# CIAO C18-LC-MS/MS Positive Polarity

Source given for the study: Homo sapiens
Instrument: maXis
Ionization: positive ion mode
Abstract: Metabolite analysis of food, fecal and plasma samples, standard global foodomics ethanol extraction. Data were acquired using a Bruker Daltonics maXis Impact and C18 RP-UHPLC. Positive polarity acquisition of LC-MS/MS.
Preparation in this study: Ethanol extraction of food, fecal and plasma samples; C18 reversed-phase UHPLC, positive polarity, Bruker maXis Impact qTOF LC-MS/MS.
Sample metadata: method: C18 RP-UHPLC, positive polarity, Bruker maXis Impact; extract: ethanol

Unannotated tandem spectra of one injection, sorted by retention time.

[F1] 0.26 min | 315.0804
  80.9482   10
  110.0255   5
  114.0546   5
  132.0663   18
  135.0033   17
  137.1052   13
  138.0528   13
  154.0115   32
  156.0265   10
  160.0608   12
  164.9305   9
  166.0710   10
  181.0948   8
  182.0430   219
  183.0462   12
  195.0732   5
  211.0689   19
  225.0838   5
  239.0644   45
  253.0772   7
  255.0456   7
  256.0686   12
  257.0748   171
  258.0775   21
  271.0859   10
  315.0802   1000

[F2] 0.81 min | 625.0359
  331.9550   14
  351.9605   10
  393.9714   28
  413.9788   16
  415.9726   17
  455.9882   20
  475.9949   27
  477.9897   45
  540.0064   123
  541.0087   15
  558.0168   41
  622.0290   1000
  623.0315   184

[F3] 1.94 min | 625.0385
  331.9550   16
  393.9710   27
  413.9769   18
  415.9731   17
  455.9880   25
  475.9948   30
  477.9901   48
  540.0061   124
  541.0091   19
  558.0167   41
  622.0290   1000
  623.0319   187

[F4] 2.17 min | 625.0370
  331.9551   14
  393.9718   26
  413.9784   16
  415.9736   15
  455.9880   23
  475.9948   26
  477.9892   45
  540.0068   124
  541.0095   15
  558.0173   38
  622.0289   1000
  623.0317   188

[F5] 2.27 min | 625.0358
  331.9563   12
  351.9612   10
  393.9713   25
  413.9776   18
  415.9738   16
  455.9868   23
  475.9948   27
  477.9901   47
  540.0065   120
  541.0093   15
  558.0173   40
  622.0287   1000
  623.0317   186

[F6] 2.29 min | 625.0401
  331.9551   13
  351.9602   11
  393.9702   30
  413.9779   19
  415.9729   16
  455.9877   22
  475.9937   29
  477.9897   44
  540.0063   128
  541.0082   19
  558.0170   43
  622.0287   1000
  623.0316   193

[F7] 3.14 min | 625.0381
  331.9543   14
  393.9716   26
  413.9769   18
  415.9727   16
  455.9884   23
  475.9939   27
  477.9897   45
  540.0062   124
  541.0098   16
  558.0175   41
  622.0287   1000
  623.0320   188

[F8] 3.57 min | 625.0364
  331.9551   15
  351.9605   10
  393.9712   27
  413.9770   19
  415.9737   17
  455.9880   25
  475.9939   29
  477.9904   48
  540.0064   123
  541.0096   16
  558.0168   41
  622.0289   1000
  623.0318   189

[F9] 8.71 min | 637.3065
  99.0458   110
  123.0425   229
  123.0809   124
  137.0583   133
  165.0869   87
  177.0889   98
  181.0857   128
  193.0843   114
  197.0831   123
  209.0788   186
  223.0960   121
  237.1103   155
  239.0486   114
  255.1221   110
  267.1219   106
  277.1393   85
  295.1131   128
  295.1521   99
  307.1531   106
  323.1474   153
  329.1556   167
  337.0230   418
  337.1629   90
  338.0307   95
  341.1615   89
  351.1780   125
  367.1715   127
  369.1869   106
  381.1859   114
  393.0878   366
  394.0902   109
  469.1194   193
  525.1831   476
  581.2433   1000
  582.2476   254
  637.3102   302

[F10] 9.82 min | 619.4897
  123.0426   22
  125.9920   29
  181.0840   24
  269.9376   33
  289.9442   59
  290.9262   25
  291.9414   27
  309.9522   23
  313.1639   23
  329.1591   34
  329.9619   35
  331.9554   101
  333.9503   26
  339.2510   99
  349.9634   23
  351.9615   70
  352.9473   25
  353.9561   37
  373.9648   34
  391.9745   24
  393.9720   197
  395.9660   38
  413.9778   112
  415.9735   111
  455.9894   164
  457.9853   51
  475.9939   191
  477.9896   396
  478.9860   31
  540.0065   1000
  541.0092   91
  558.0172   343
  559.0187   27
  602.0230   24
  617.4740   28
  619.4894   127

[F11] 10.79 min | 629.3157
  123.0424   391
  123.0806   406
  124.0876   197
  137.0584   187
  137.0957   141
  139.0741   165
  165.0886   154
  169.0853   133
  179.1043   199
  181.0835   370
  183.0634   123
  193.0855   212
  195.1006   305
  197.0800   266
  209.0788   277
  221.1160   128
  223.0958   173
  237.1116   245
  251.1256   196
  253.1107   192
  255.1209   336
  267.1234   149
  295.1522   200
  309.1346   133
  311.1463   199
  313.1637   269
  323.1451   277
  325.1618   300
  327.1419   159
  329.1574   1000
  330.1578   175
  341.1576   241
  369.1892   129
  385.1838   138
  627.5286   503
  629.3125   132

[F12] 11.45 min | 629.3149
  99.0445   161
  109.1006   136
  113.0608   153
  123.0428   583
  123.0809   316
  124.0869   298
  137.0574   213
  169.0852   176
  179.0698   150
  179.1077   196
  181.0825   354
  183.0644   236
  195.0998   354
  197.0786   280
  198.0848   129
  209.0807   261
  211.0935   135
  221.1158   170
  223.0957   192
  237.1112   228
  253.1038   193
  255.1218   615
  267.1217   278
  295.1521   259
  311.1458   193
  313.1624   346
  323.1478   318
  325.1629   145
  327.1410   254
  329.1575   1000
  341.1565   256
  343.1737   161
  353.1606   149
  387.2006   153
  627.3257   148
  627.5264   151

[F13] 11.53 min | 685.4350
  97.0664   18
  123.0416   57
  123.0811   27
  137.0588   39
  137.0975   21
  163.0732   20
  169.0867   18
  179.1053   24
  181.0849   41
  183.0642   21
  193.0852   20
  195.1000   29
  197.0779   45
  209.0782   52
  221.1143   24
  223.0980   24
  237.1103   28
  251.1259   20
  255.1222   56
  267.1228   21
  295.1515   24
  311.1497   27
  313.1643   20
  323.1476   35
  325.1592   17
  329.1590   55
  341.1585   33
  343.1735   19
  369.1871   30
  381.1877   33
  383.1693   27
  385.1835   43
  387.2019   29
  427.2284   17
  683.3586   25
  685.4362   1000

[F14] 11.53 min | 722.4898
  109.1029   32
  123.0420   51
  123.0810   40
  137.0576   41
  179.0691   26
  179.1062   26
  195.1012   28
  197.0799   31
  209.0811   36
  211.0952   31
  223.0955   42
  251.1243   27
  255.1222   55
  267.1225   28
  311.1493   24
  329.1596   49
  387.1974   30
  403.1985   39
  415.1902   39
  437.2161   33
  439.2041   176
  440.2033   54
  495.2670   997
  496.2691   299
  497.2740   74
  551.3290   1000
  552.3335   350
  553.3342   55
  607.3912   932
  608.3958   385
  609.4023   56
  663.4530   706
  664.4572   293
  665.4621   68
  685.4355   354
  686.4378   73

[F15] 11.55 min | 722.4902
  123.0414   34
  123.0809   22
  137.0583   21
  139.0741   19
  181.0842   21
  184.0750   16
  193.0835   18
  197.0792   35
  209.0760   18
  237.1118   21
  255.1231   27
  313.1669   18
  329.1566   36
  363.1777   16
  383.1435   28
  385.1814   22
  387.1965   22
  403.1918   22
  415.1983   18
  423.1963   16
  439.2051   164
  440.2063   32
  495.2665   897
  496.2696   291
  497.2730   46
  551.3288   1000
  552.3317   370
  553.3366   65
  607.3909   962
  608.3929   369
  609.4012   76
  663.4539   629
  664.4579   299
  665.4607   62
  685.4355   374
  686.4373   90

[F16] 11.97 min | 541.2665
  123.0426   264
  123.0797   203
  124.0877   371
  137.0570   158
  137.0966   125
  139.0756   77
  169.0857   81
  179.0710   101
  179.1060   111
  181.0851   281
  181.1198   79
  183.0655   91
  195.0988   180
  209.0787   252
  221.1152   85
  223.0957   122
  235.1289   126
  237.1095   263
  255.1197   171
  267.1202   153
  279.1215   160
  281.1389   86
  281.2939   156
  282.2802   1000
  283.2828   998
  284.2872   159
  293.1743   115
  295.1519   229
  299.3059   153
  300.3099   231
  309.1678   92
  311.1472   90
  311.2954   99
  313.1640   90
  341.1559   77
  539.2866   130

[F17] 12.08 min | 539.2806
  121.0630   74
  123.0420   256
  123.0811   95
  124.0883   153
  137.0590   89
  177.0879   101
  179.0678   127
  181.0846   198
  183.0642   79
  193.0836   139
  195.0987   89
  197.0820   90
  209.0795   197
  223.0941   123
  233.1145   70
  235.0971   67
  235.1323   67
  237.1105   208
  239.0905   60
  251.1238   79
  253.1037   71
  255.1199   66
  277.1413   63
  279.1176   63
  281.1320   58
  281.2989   156
  282.2797   1000
  283.2828   230
  295.1183   114
  295.1512   188
  299.3076   242
  311.1497   67
  335.1897   60
  537.2598   73
  537.3046   104
  539.2878   69

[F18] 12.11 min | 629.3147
  123.0432   374
  123.0816   112
  124.0866   109
  125.0213   91
  137.0572   254
  163.0737   96
  177.0894   129
  181.0846   207
  183.0643   254
  193.0827   109
  195.0998   208
  197.0779   231
  209.0783   266
  223.0975   132
  237.1088   213
  239.1274   144
  253.1027   145
  253.1405   108
  255.1212   411
  267.1207   115
  271.1161   121
  295.1502   138
  309.1308   124
  311.1471   173
  313.1609   244
  323.1458   214
  325.1621   197
  326.1665   93
  329.1582   1000
  341.1588   206
  343.1732   110
  369.1885   106
  385.1897   94
  387.2007   111
  627.3163   92
  629.3159   98

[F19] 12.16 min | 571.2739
  97.0646   146
  123.0421   814
  123.0809   228
  137.0591   461
  179.1055   164
  181.0854   805
  183.0638   357
  193.0836   203
  195.0994   402
  197.0789   489
  207.0999   152
  209.0791   260
  211.0944   229
  221.1164   180
  223.0950   254
  235.1301   257
  237.1084   390
  239.1249   225
  251.1269   247
  253.1041   263
  253.1416   242
  255.1204   572
  265.1082   180
  267.1233   376
  281.1397   204
  293.1375   214
  295.1486   187
  307.1527   195
  309.1292   208
  309.1664   206
  311.1469   270
  313.1645   346
  325.1643   338
  327.1421   210
  329.1587   1000
  569.3182   172

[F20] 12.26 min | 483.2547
  121.0623   203
  123.0420   1000
  124.0873   225
  137.0573   361
  163.0732   199
  177.0885   336
  179.0679   447
  179.1041   333
  181.0828   723
  183.0634   295
  193.0844   333
  195.1012   320
  197.0817   349
  209.0801   379
  221.1148   261
  223.0944   404
  235.1317   293
  237.1112   514
  249.1103   232
  251.1254   241
  253.1056   263
  255.1215   294
  267.1211   296
  277.1414   247
  279.1599   199
  281.1381   256
  283.1181   161
  293.1372   211
  293.1730   370
  295.1531   431
  297.1298   157
  351.1774   209
  353.1958   214
  481.2411   280
  481.2683   393
  483.2506   380

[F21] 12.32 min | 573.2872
  121.0638   193
  123.0423   913
  123.0809   181
  137.0576   467
  163.0748   196
  179.0686   216
  179.1048   230
  181.0842   547
  183.0612   241
  193.0858   161
  195.0994   413
  197.0793   439
  209.0785   355
  211.0958   197
  223.0934   284
  237.1104   319
  251.1233   179
  255.1214   720
  267.1176   201
  269.1372   168
  293.1358   167
  293.1740   162
  295.1536   294
  309.1307   173
  309.1680   218
  311.1492   346
  313.1631   363
  314.1660   151
  323.1479   203
  329.1574   1000
  330.1600   189
  341.1597   168
  365.1928   173
  571.2719   235
  571.3066   262
  571.4748   214

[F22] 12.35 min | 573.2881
  123.0424   836
  137.0579   535
  138.0640   146
  179.0692   222
  181.0841   655
  183.0627   219
  193.0846   186
  195.0637   148
  195.1012   373
  197.0789   492
  209.0788   330
  211.0958   163
  221.1139   166
  223.0939   285
  235.1314   231
  237.1106   216
  251.1242   155
  253.1035   188
  255.1202   490
  267.1186   243
  269.1355   182
  279.1192   144
  283.1179   200
  295.1544   180
  297.1303   198
  311.1478   314
  313.1624   284
  323.1455   145
  325.1599   144
  327.1447   184
  329.1583   1000
  369.1935   162
  383.1959   145
  571.2728   222
  571.4702   189
  573.2899   229

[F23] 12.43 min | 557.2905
  121.0634   264
  123.0426   611
  137.0579   428
  165.0909   150
  177.0890   248
  179.0674   235
  179.1042   260
  181.0861   1000
  183.0642   303
  193.0840   141
  195.1003   436
  197.0777   292
  209.0800   458
  211.0927   159
  223.0928   293
  235.1316   253
  237.1085   403
  239.1258   187
  251.1260   171
  253.1051   163
  253.1406   168
  255.1201   412
  267.1221   295
  269.1349   152
  283.1144   144
  295.1153   150
  295.1521   313
  297.1300   182
  309.1687   224
  311.1476   372
  313.1633   367
  329.1576   264
  425.2092   141
  555.2823   177
  555.3077   190
  557.2936   459

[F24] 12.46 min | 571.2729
  123.0424   1000
  137.0582   200
  139.0747   198
  163.0741   181
  177.0891   189
  179.1076   166
  181.0849   634
  183.0624   240
  193.0829   239
  195.1004   387
  197.0796   662
  209.0795   535
  211.0957   200
  223.0951   254
  235.1320   182
  237.1091   310
  239.0891   192
  239.1265   177
  249.1096   195
  251.1235   206
  253.1041   176
  253.1424   179
  255.1203   417
  265.1070   201
  267.1217   213
  269.1347   207
  281.1335   245
  295.1511   270
  311.1485   318
  313.1632   266
  323.1509   166
  327.1429   181
  329.1599   769
  337.1622   200
  569.2957   333
  571.2741   188

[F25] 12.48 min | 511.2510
  121.0633   233
  123.0420   1000
  137.0576   346
  139.0734   201
  177.0902   221
  179.0687   275
  181.0831   702
  191.0700   202
  193.0856   474
  195.1003   248
  197.0802   251
  207.0977   256
  209.0785   731
  211.0943   206
  221.1163   287
  223.0949   598
  237.1126   528
  249.1105   280
  251.0953   214
  251.1258   254
  253.1069   179
  255.1210   359
  256.2673   296
  263.1273   190
  265.1073   177
  267.1191   673
  283.1172   194
  283.2663   181
  295.1124   178
  295.1532   225
  309.1681   199
  311.1458   275
  323.1490   458
  325.1633   179
  379.1731   199
  509.2591   283

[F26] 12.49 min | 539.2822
  121.0628   206
  123.0426   1000
  137.0572   425
  163.0736   343
  177.0901   309
  179.0680   332
  179.1042   217
  181.0837   620
  193.0849   488
  195.1000   396
  197.0790   390
  209.0798   406
  221.1168   331
  223.0969   352
  235.1303   463
  237.1104   736
  237.1455   208
  251.1279   367
  255.1232   328
  265.1057   272
  267.1226   241
  279.1606   217
  281.1365   252
  282.2806   288
  291.1597   272
  293.1363   334
  293.1719   282
  295.1183   281
  295.1509   333
  307.1533   213
  309.1314   215
  309.1678   245
  351.1837   210
  409.2222   212
  537.2582   512
  539.2810   340

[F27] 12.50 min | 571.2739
  121.0626   281
  123.0422   998
  137.0577   592
  163.0737   241
  165.0527   219
  177.0894   273
  179.0697   327
  181.0842   829
  183.0635   308
  193.0835   308
  195.0994   683
  197.0807   632
  207.0990   225
  209.0806   526
  211.0946   248
  223.0952   430
  237.1097   313
  239.0896   227
  251.1256   241
  253.1047   338
  253.1446   275
  255.1215   844
  265.1399   225
  267.1220   525
  269.1349   213
  277.1430   214
  295.1536   312
  309.1650   334
  311.1480   355
  313.1626   433
  323.1476   220
  327.1437   262
  327.1819   236
  329.1596   1000
  341.1552   297
  569.2875   370

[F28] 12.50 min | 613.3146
  123.0420   1000
  137.0588   557
  138.0652   264
  179.0691   411
  179.1052   193
  181.0842   750
  183.0631   346
  193.0844   496
  195.0990   429
  197.0797   346
  207.0997   202
  209.0772   719
  223.0952   340
  235.1324   244
  237.1090   659
  239.1239   206
  253.1076   249
  253.1408   237
  255.1223   701
  269.1343   255
  293.1355   237
  295.1143   296
  295.1494   463
  307.1531   384
  309.1310   406
  309.1657   281
  311.1485   672
  313.1612   681
  323.1479   447
  325.1623   287
  329.1570   993
  339.1421   338
  341.1574   574
  351.1808   219
  611.3166   234
  613.3174   333

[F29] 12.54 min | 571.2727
  121.0622   186
  123.0428   1000
  137.0567   460
  165.0526   245
  177.0886   153
  179.0685   229
  179.1041   147
  181.0845   667
  183.0634   310
  193.0826   238
  195.0990   480
  197.0782   443
  207.0990   149
  209.0787   552
  221.1147   252
  223.0940   338
  235.1295   223
  237.1104   367
  239.0916   191
  251.0883   173
  251.1263   262
  253.1412   218
  255.1209   460
  265.1056   209
  267.1220   303
  269.1362   164
  295.1530   331
  309.1318   162
  311.1483   175
  313.1646   410
  325.1632   144
  327.1414   163
  329.1574   921
  341.1553   156
  569.2855   247
  571.2723   289

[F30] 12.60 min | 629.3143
  123.0425   479
  137.0583   453
  179.0697   174
  181.0845   456
  183.0639   174
  193.0829   163
  195.1009   394
  197.0788   477
  209.0780   276
  223.0953   233
  237.1090   297
  239.1233   123
  251.1277   118
  253.1048   118
  255.1215   508
  265.1056   115
  267.1198   199
  279.1201   133
  283.1166   141
  295.1541   155
  311.1456   198
  313.1636   347
  323.1472   354
  325.1640   238
  327.1405   117
  329.1575   1000
  337.1626   126
  339.1411   126
  341.1592   226
  343.1711   129
  351.1783   152
  357.1533   162
  369.1855   180
  387.1981   148
  627.3298   144
  629.3152   214
